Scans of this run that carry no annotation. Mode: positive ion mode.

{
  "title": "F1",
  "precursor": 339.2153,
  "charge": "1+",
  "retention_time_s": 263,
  "peak_mz": [339.2139,85.0286,320.2214],
  "y": [100,8,7]
}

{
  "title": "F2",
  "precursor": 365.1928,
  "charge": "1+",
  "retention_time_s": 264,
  "peak_mz": [332.2217,333.2247,300.1952,304.2257,365.1952,272.2003,301.1980,305.2299,101.0597],
  "y": [100,40,17,13,10,8,6,4,3]
}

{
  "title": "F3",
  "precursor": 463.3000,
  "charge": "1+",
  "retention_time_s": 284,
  "peak_mz": [285.1846,267.1741,249.1631,445.2956,286.1884,463.3058,85.0649,239.1790],
  "y": [100,34,13,12,10,10,4,4]
}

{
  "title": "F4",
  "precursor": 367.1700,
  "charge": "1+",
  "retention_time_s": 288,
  "peak_mz": [367.1716,285.1300,81.0705,94.0718,235.2958],
  "y": [100,4,3,3,3]
}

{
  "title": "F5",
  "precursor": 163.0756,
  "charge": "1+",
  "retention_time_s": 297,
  "peak_mz": [100.0244,121.9578,123.0402,118.0349,82.0139,139.9822,140.9726,140.0297,141.0509,80.9314,116.9663,139.9684,107.0857,80.9452,121.1013,114.0402,93.0700,122.0716],
  "y": [100,47,28,28,26,25,16,12,9,9,8,6,6,5,5,4,3,3]
}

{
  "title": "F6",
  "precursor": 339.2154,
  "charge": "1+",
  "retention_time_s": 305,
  "peak_mz": [339.2143,321.2065,95.0856,243.9944,84.9601,125.1298,67.0546,50.9075],
  "y": [100,9,8,5,5,5,5,4]
}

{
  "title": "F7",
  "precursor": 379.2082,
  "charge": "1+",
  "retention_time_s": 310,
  "peak_mz": [379.2088,339.1253,103.1418,231.1396,146.8225],
  "y": [100,12,6,6,5]
}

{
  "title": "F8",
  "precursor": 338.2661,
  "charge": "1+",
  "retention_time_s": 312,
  "peak_mz": [338.2698,232.9284,297.0816,268.0441,289.1765,84.9596,93.0700,156.1311,95.0857],
  "y": [100,11,7,6,6,6,6,5,5]
}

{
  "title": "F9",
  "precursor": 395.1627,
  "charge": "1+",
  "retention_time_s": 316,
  "peak_mz": [331.1200,313.1089,354.1362,295.0983,257.0830,283.0998,345.1354,265.0883,124.0870,349.1312,277.0881,336.1249,239.0717,331.0808],
  "y": [100,47,39,19,17,17,8,7,6,6,6,6,6,4]
}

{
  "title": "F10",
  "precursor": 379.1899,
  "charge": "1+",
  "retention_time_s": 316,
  "peak_mz": [315.1476,333.1581,262.2531,297.1367,338.1659,356.1754,263.2557,279.1250,82.0652,316.1501,267.1278,241.1107,334.1599,329.1635],
  "y": [100,91,27,27,24,14,11,9,4,4,4,4,4,3]
}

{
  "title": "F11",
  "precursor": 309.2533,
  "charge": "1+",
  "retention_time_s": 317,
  "peak_mz": [194.1904,70.0655,309.2509,116.0707,246.2216,141.9588,291.1954,274.2162,57.0703,81.0701,71.0859,68.0496,95.0854,133.1010,292.2289,79.0549,195.1927,113.9640],
  "y": [100,69,64,46,18,10,6,6,5,4,4,4,4,4,4,4,4,4]
}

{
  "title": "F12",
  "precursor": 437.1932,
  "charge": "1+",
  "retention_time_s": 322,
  "peak_mz": [437.1939,418.2949,419.2995,386.2715,370.2509],
  "y": [100,17,10,3,2]
}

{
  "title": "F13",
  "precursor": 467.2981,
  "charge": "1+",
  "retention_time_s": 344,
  "peak_mz": [467.2971,184.0732,104.1068,440.1729,110.8724,121.0119],
  "y": [100,10,7,7,5,5]
}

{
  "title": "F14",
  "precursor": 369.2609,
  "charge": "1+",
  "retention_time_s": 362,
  "peak_mz": [369.2614,95.0855,256.9619,193.2496,271.8128,142.9149],
  "y": [100,3,3,3,3,3]
}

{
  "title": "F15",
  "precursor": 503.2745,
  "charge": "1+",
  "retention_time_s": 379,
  "peak_mz": [467.2982,503.2757,468.3013,86.0966],
  "y": [100,14,11,4]
}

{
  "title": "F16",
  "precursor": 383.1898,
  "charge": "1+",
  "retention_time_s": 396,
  "peak_mz": [341.1790,342.1819,359.1891,360.1937,56.9653,336.8936,365.1808,109.1014,218.8693,247.0632,71.9524],
  "y": [100,53,34,17,13,5,4,4,3,3,3]
}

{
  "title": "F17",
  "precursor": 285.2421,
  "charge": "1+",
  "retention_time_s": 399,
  "peak_mz": [95.0855,81.0701,109.1011,83.0856,57.0704,69.0701,71.0858,97.1012,67.0545,123.1167,85.1012,135.1166,111.1166,55.0548,95.0491,149.1329,137.1324,57.0340],
  "y": [100,67,61,51,49,41,38,34,29,27,23,21,20,20,19,15,15,15]
}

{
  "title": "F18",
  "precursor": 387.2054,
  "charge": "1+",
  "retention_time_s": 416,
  "peak_mz": [285.1730,303.1826,387.2059,308.1917,346.2713,267.1635,347.2201,326.1991,95.0857,341.1997,285.2049,224.2071,174.9651,151.0864,349.2145,69.0704,109.1011,71.0860],
  "y": [100,49,19,16,15,9,8,6,5,5,5,4,4,4,4,4,4,4]
}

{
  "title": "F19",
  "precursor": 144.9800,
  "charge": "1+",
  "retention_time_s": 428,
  "peak_mz": [121.9661,62.9294,144.9821,103.9555],
  "y": [100,22,17,15]
}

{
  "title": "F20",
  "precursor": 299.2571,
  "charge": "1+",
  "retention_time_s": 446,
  "peak_mz": [299.2600,57.0704,95.0855,71.0858,81.0701,83.0856,85.1014,69.0701,97.1014,109.1012,67.0547,57.0339,55.0547,111.1167,123.1165,257.2661,243.2294,103.0759],
  "y": [100,85,67,54,45,44,42,36,29,29,27,24,19,14,9,6,5,5]
}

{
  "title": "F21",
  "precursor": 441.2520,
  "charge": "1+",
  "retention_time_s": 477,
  "peak_mz": [339.2205,321.2095,362.2364,395.2468,84.9598,340.2244,399.2401,322.2130,363.2410,357.2303,381.2306],
  "y": [100,81,37,21,9,9,7,6,6,5,4]
}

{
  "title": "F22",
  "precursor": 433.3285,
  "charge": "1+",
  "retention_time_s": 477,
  "peak_mz": [433.3274,95.0856,67.0546,393.1538,392.2441,321.2084,357.3453,81.0702,171.1765,169.0584,85.0640,77.0927,58.9736],
  "y": [100,15,12,12,10,9,9,9,9,8,7,7,5]
}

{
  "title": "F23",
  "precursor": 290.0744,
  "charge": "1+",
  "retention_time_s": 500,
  "peak_mz": [267.0584,290.0746,265.0431,125.9973,166.9695,150.9929,190.0006,163.0172,268.0583,167.0330,242.2504,151.1229,121.0286],
  "y": [100,41,18,14,6,6,5,5,5,4,4,4,3]
}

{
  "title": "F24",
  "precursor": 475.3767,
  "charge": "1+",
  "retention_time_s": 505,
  "peak_mz": [475.3811,95.0854,119.0852,109.1014,107.0856,97.1014,251.0463,71.0861,57.0704,90.9763,181.0362,111.1287,135.1155,67.0547,69.0704],
  "y": [100,11,10,8,7,7,6,6,5,5,5,5,5,5,4]
}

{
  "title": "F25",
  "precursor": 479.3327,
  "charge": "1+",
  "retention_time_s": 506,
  "peak_mz": [479.3304,95.0853,81.0702,385.9484,71.0858,57.0700,156.8376,115.8851,79.0542,99.0461],
  "y": [100,16,10,7,7,7,7,6,6,5]
}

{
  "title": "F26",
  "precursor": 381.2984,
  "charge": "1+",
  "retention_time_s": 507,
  "peak_mz": [381.2969,81.0700,95.0856,109.1011,57.0704,69.0701,71.0858,67.0546,121.1011,83.0857,97.1014,93.0699,55.0547,135.1168,363.3246,149.1324,123.1167,85.1013],
  "y": [100,88,70,49,49,44,40,40,39,38,33,27,26,24,20,19,19,18]
}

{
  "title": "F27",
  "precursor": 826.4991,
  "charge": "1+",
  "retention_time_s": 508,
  "peak_mz": [329.2425,88.9973,432.1915,826.5002,446.1689,162.9072,330.2455,62.9821,429.1664,476.2178,59.0496,450.2003],
  "y": [100,36,16,15,13,10,8,5,5,5,4,3]
}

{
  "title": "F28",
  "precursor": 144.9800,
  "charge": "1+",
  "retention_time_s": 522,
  "peak_mz": [121.9661,103.9555,62.9294,144.9821],
  "y": [100,24,22,14]
}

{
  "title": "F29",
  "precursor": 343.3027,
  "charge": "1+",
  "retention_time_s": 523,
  "peak_mz": [93.0366,75.0263,116.0526,283.2622,107.0526,343.3014,83.0855,57.0703,69.0702,109.1011,95.0853,97.1011],
  "y": [100,53,32,10,6,5,4,4,4,3,3,3]
}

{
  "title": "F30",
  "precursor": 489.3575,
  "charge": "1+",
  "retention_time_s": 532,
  "peak_mz": [489.3528,81.0699,95.0855,121.1012,471.3458,67.0545,93.0699,135.1168,145.1009,163.1118,119.0854,109.1013,107.0854,79.0543,133.1014,91.0540,227.1277,131.0854],
  "y": [100,88,77,66,60,58,52,52,43,42,38,38,36,36,34,32,31,31]
}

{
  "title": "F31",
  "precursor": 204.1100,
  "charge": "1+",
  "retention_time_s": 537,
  "peak_mz": [113.9636,154.9901,131.9742,72.9373,112.9665],
  "y": [100,31,28,7,4]
}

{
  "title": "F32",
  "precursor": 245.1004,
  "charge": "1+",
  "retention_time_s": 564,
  "peak_mz": [245.0999,163.0981,204.0742,203.1297,180.9563,116.9515,225.9914,186.1034,107.0602,161.1310],
  "y": [100,12,9,8,7,7,6,6,6,6]
}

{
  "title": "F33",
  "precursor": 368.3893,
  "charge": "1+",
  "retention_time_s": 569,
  "peak_mz": [368.3881,284.2942,256.2617,200.2005,57.0704,253.9420,185.1248,71.0856,309.2776,123.1162,88.0753,218.8132,119.9996,123.8453,66.9575,69.0698],
  "y": [100,7,5,5,4,4,4,4,3,3,3,3,3,3,3,3]
}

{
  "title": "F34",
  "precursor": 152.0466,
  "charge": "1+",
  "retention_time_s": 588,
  "peak_mz": [111.0201,88.0042,112.0178,97.0095,89.0019,115.9640,133.9745,100.0143,138.9799,98.0072,95.0120,78.9989,109.0148,116.9720,117.9594],
  "y": [100,87,27,26,20,17,10,9,8,6,6,5,5,4,3]
}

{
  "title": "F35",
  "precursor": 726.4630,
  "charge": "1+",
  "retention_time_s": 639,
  "peak_mz": [685.4343,686.4365,59.0496,726.4598,310.8967,518.9419,309.0774],
  "y": [100,24,12,4,4,4,4]
}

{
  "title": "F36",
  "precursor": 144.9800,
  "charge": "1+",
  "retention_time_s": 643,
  "peak_mz": [121.9661,144.9821,62.9294,103.9555],
  "y": [100,22,21,15]
}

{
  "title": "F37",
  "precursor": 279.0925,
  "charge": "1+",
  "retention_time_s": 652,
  "peak_mz": [279.0929,117.9596,219.0572,115.9643,215.9267,204.0439,218.8769,202.7852,158.9229,81.0700,56.0730],
  "y": [100,24,20,10,6,6,5,5,5,5,4]
}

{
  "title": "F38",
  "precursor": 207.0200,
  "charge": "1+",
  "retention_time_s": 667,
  "peak_mz": [115.9640,156.9907,133.9745,184.0014,165.9909,207.0175,116.9724],
  "y": [100,22,21,8,7,6,4]
}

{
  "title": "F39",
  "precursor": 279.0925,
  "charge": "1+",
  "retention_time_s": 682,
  "peak_mz": [279.0932,117.9592,219.0569,115.9638,204.0618],
  "y": [100,14,13,11,6]
}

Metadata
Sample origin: Mus musculus
Acquired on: Q Exactive
Strain: C57BL/6N
Method: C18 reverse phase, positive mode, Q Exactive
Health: healthy
Material: serum
Extract: methanol-water (4:1)
Treatment: control (no sleep deprivation)
Data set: ONR Primary - plasma
MassIVE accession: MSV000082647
